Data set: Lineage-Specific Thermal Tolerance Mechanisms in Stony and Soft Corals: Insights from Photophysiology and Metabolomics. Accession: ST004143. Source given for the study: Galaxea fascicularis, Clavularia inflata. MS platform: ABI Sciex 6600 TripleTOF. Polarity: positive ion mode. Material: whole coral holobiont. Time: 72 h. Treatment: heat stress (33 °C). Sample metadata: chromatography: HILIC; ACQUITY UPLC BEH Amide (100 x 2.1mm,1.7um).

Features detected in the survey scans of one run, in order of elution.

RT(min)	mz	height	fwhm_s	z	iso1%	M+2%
1.57	100.087	9.7e5	20	-	-	-
1.58	262.238	5.9e6	5	-	-	-
1.58	796.583	3.4e6	5	-	-	-
1.58	151.098	2.1e6	74	-	-	-
1.58	152.082	1.3e6	100	-	-	-
1.58	263.237	1.1e6	9	-	-	-
1.58	184.087	1.0e6	48	-	-	-
1.58	757.467	9.3e5	6	-	-	-
1.58	115.050	8.7e5	9	-	-	-
1.58	185.077	8.0e5	10	-	-	-
1.59	122.097	2.9e6	90	-	-	-
1.59	494.283	1.3e6	15	-	-	-
1.59	73.040	1.0e6	18	-	-	-
1.60	176.118	2.2e6	94	-	-	-
1.60	905.595	1.3e6	27	-	-	-
1.60	142.098	1.3e6	13	-	-	-
1.60	827.620	1.0e6	11	-	-	-
1.60	759.482	9.8e5	10	-	-	-
1.60	147.067	8.7e5	15	-	-	-
1.61	85.399	3.6e6	11	-	-	-
1.61	887.552	2.1e6	21	1	52	-
1.61	201.113	1.7e6	79	-	-	-
1.61	777.492	1.5e6	15	1	53	-
1.61	306.264	1.0e6	9	-	-	-
1.61	165.139	9.4e5	26	-	-	-
1.61	610.455	9.4e5	24	-	-	-
1.61	611.467	9.0e5	15	-	-	-
1.61	325.216	8.7e5	6	-	-	-
1.61	225.113	8.1e5	5	-	-	-
1.63	333.242	6.3e6	20	-	-	-
1.63	230.088	4.3e6	7	-	-	-
1.63	86.957	2.5e6	16	-	-	-
1.63	977.524	1.7e6	22	1	64	-
1.63	277.216	1.5e6	11	-	-	-
1.63	332.230	1.3e6	10	-	-	-
1.63	775.479	1.0e6	11	-	-	-
1.63	230.198	9.2e5	8	-	-	-
1.63	475.269	8.0e5	4	-	-	-
1.64	784.612	8.6e6	36	-	-	-
1.64	126.077	7.1e6	4	-	-	-
1.64	493.280	5.7e6	11	-	-	-
1.64	151.123	2.3e6	83	-	-	-
1.64	979.538	1.9e6	34	1	63	-
1.64	146.071	1.2e6	57	-	-	-
1.64	824.653	1.1e6	18	-	-	-
1.64	510.363	9.3e5	7	-	-	-
1.64	838.621	8.8e5	15	-	-	-
1.64	135.117	8.2e5	3	-	-	-
1.65	110.071	1.3e7	11	-	-	-
1.65	275.200	4.3e6	9	1	21	-
1.65	174.103	2.6e6	79	-	-	-
1.65	531.336	1.9e6	15	-	-	-
1.65	87.068	1.2e6	20	-	-	-
1.65	751.477	1.1e6	7	-	-	-
1.65	248.164	9.9e5	24	-	-	-
1.65	175.112	9.3e5	9	-	-	-
1.65	191.081	9.0e5	7	-	-	-
1.65	388.254	7.8e5	7	-	-	-
1.66	828.634	3.6e6	19	-	-	-
1.66	284.295	3.2e6	22	-	-	-
1.66	495.296	1.8e6	7	-	-	-
1.66	953.521	1.5e6	20	-	-	-
1.66	793.593	1.2e6	26	-	-	-
1.66	815.623	1.2e6	15	-	-	-
1.66	191.154	1.1e6	38	-	-	-
1.66	101.107	1.1e6	28	-	-	-
1.66	240.124	9.1e5	18	-	-	-
1.66	567.260	8.5e5	5	-	-	-
1.67	574.431	8.3e6	7	1	38	-
1.67	126.077	6.9e6	5	-	-	-
1.67	780.590	5.0e6	41	1	52	-
1.67	596.414	3.4e6	8	1	44	-
1.67	164.082	1.4e6	8	-	-	-
1.67	334.246	1.3e6	22	-	-	-
1.67	551.261	1.3e6	12	-	-	-
1.67	389.352	9.4e5	7	-	-	-
1.67	385.143	8.7e5	4	-	-	-
1.67	242.198	7.9e5	13	-	-	-
1.68	192.149	9.4e5	13	-	-	-
1.69	126.055	1.1e7	3	-	-	-
1.69	820.572	9.0e6	28	-	-	-
1.69	94.065	3.0e6	102	-	-	-
1.69	135.067	2.9e6	75	-	-	-
1.69	582.397	2.1e6	7	-	-	-
1.69	87.092	1.9e6	81	-	-	-
1.69	161.107	1.9e6	81	-	-	-
1.69	172.087	1.9e6	88	-	-	-
1.69	199.098	1.9e6	54	-	-	-
1.69	99.092	1.8e6	75	-	-	-
1.69	159.067	1.5e6	64	-	-	-
1.69	201.088	1.4e6	69	-	-	-
1.69	184.087	1.2e6	12	-	-	-
1.69	211.098	1.2e6	11	-	-	-
1.69	143.082	1.1e6	16	-	-	-
1.69	139.123	9.3e5	3	-	-	-
1.69	229.120	8.9e5	13	-	-	-
1.69	71.060	8.6e5	9	-	-	-
1.69	192.124	8.3e5	8	-	-	-
1.70	123.092	5.7e6	94	-	-	-
1.70	825.607	2.8e6	26	-	-	-
